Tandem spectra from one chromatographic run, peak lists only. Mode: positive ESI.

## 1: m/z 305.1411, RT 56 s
  93.0291 = 7
  95.0049 = 5
  120.0448 = 9
  133.0645 = 5
  144.0149 = 10
  147.0436 = 5
  149.0266 = 6
  152.0385 = 5
  157.0529 = 10
  158.0263 = 5
  159.0485 = 7
  173.0144 = 5
  203.0382 = 5
  229.0744 = 5
  243.1543 = 5
  261.1071 = 5
  303.1281 = 12
  305.1411 = 100

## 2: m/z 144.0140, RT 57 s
  70.9470 = 3
  80.0040 = 2
  84.9654 = 2
  85.9743 = 2
  96.9686 = 1
  97.9623 = 2
  98.9852 = 2
  111.9823 = 33
  112.9902 = 100
  113.9946 = 5
  114.9865 = 4
  126.0006 = 24
  127.0029 = 2
  127.9956 = 1
  144.0142 = 34

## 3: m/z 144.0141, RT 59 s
  70.9471 = 2
  71.9551 = 1
  80.0042 = 2
  84.9657 = 2
  85.9747 = 2
  96.9659 = 1
  98.9845 = 4
  111.9822 = 32
  112.9902 = 100
  113.9932 = 5
  114.9858 = 3
  126.0005 = 25
  127.0039 = 2
  127.9958 = 2
  144.0137 = 28

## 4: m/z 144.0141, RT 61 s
  70.9468 = 1
  80.0035 = 2
  84.9658 = 2
  85.9743 = 2
  97.9635 = 1
  98.9844 = 2
  111.9824 = 38
  112.9903 = 100
  113.9928 = 7
  114.9873 = 4
  126.0005 = 23
  127.0041 = 2
  144.0141 = 26

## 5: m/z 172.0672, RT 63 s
  72.8886 = 4
  90.8585 = 8
  95.0055 = 7
  98.9412 = 18
  104.0093 = 8
  111.0043 = 4
  111.0414 = 4
  114.0520 = 7
  120.9697 = 9
  124.0351 = 4
  128.0111 = 4
  130.0332 = 5
  131.8942 = 6
  138.9831 = 17
  145.0450 = 5
  154.0576 = 4
  155.0266 = 23
  172.0670 = 100

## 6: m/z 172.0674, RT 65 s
  68.0000 = 9
  78.9519 = 8
  80.0031 = 13
  83.0042 = 10
  98.9427 = 29
  104.0107 = 9
  119.0494 = 6
  120.9692 = 11
  124.0359 = 9
  128.0137 = 8
  130.0416 = 7
  138.9828 = 19
  144.0495 = 5
  149.9087 = 9
  155.0273 = 22
  156.0505 = 7
  172.0681 = 100

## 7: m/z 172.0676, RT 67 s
  68.0019 = 6
  72.8868 = 5
  79.0090 = 5
  90.8595 = 14
  91.0106 = 7
  92.8570 = 7
  98.9425 = 28
  104.0077 = 12
  105.0060 = 8
  106.0245 = 11
  111.0041 = 5
  114.0510 = 11
  120.9715 = 5
  128.0104 = 17
  138.9838 = 28
  149.9093 = 6
  155.0303 = 14
  172.0679 = 100

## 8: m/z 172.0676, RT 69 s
  68.0010 = 10
  79.0052 = 4
  87.0009 = 5
  90.8584 = 4
  97.0234 = 5
  98.9423 = 38
  111.0068 = 6
  120.9713 = 6
  122.9851 = 5
  124.0411 = 6
  128.0113 = 5
  136.0373 = 4
  138.9824 = 15
  144.0486 = 4
  145.0331 = 4
  149.9107 = 6
  155.0284 = 18
  172.0668 = 100

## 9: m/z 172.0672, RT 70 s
  80.0006 = 5
  84.9166 = 5
  90.8602 = 7
  91.0080 = 5
  96.9666 = 7
  98.9431 = 19
  98.9639 = 5
  102.9579 = 5
  104.0116 = 5
  114.0533 = 8
  120.9708 = 6
  128.0137 = 14
  138.9838 = 19
  143.0566 = 5
  155.0267 = 15
  156.0326 = 5
  166.9822 = 5
  172.0675 = 100

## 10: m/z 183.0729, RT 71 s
  72.8906 = 16
  79.0077 = 20
  82.0199 = 100
  97.9263 = 53
  99.0049 = 17
  107.0083 = 15
  110.0567 = 18
  113.9257 = 22
  116.9329 = 16
  124.0135 = 50
  131.9384 = 34
  137.0619 = 21
  138.0566 = 33
  142.0273 = 18
  148.9448 = 17
  154.9578 = 16
  176.9500 = 20
  181.0461 = 25

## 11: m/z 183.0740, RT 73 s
  82.0206 = 100
  83.0028 = 64
  86.0177 = 25
  95.0086 = 21
  95.0406 = 19
  97.9266 = 39
  100.0354 = 19
  109.0240 = 18
  113.9251 = 40
  122.0585 = 23
  123.0435 = 29
  131.9389 = 66
  138.0569 = 29
  138.9843 = 51
  144.0151 = 18
  154.9303 = 23
  159.9374 = 20
  181.0515 = 31

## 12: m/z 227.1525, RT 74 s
  70.0163 = 6
  79.0092 = 5
  83.0408 = 13
  90.9047 = 4
  91.0112 = 5
  95.0415 = 6
  96.9866 = 5
  100.0704 = 100
  104.9927 = 5
  114.0524 = 40
  116.0324 = 5
  131.0516 = 4
  145.0182 = 6
  147.0446 = 5
  149.0630 = 5
  150.9381 = 5
  174.9539 = 5
  209.1377 = 5

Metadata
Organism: Pseudo-nitzschia multistriata
Mass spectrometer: impact HD
Study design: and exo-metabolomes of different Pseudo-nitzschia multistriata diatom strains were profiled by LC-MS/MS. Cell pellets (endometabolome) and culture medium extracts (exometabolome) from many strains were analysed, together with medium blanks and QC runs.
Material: culture supernatant (exometabolome)
Extract: methanol; C18 solid phase extraction
Study: Pseudo-nitzschia multistriata
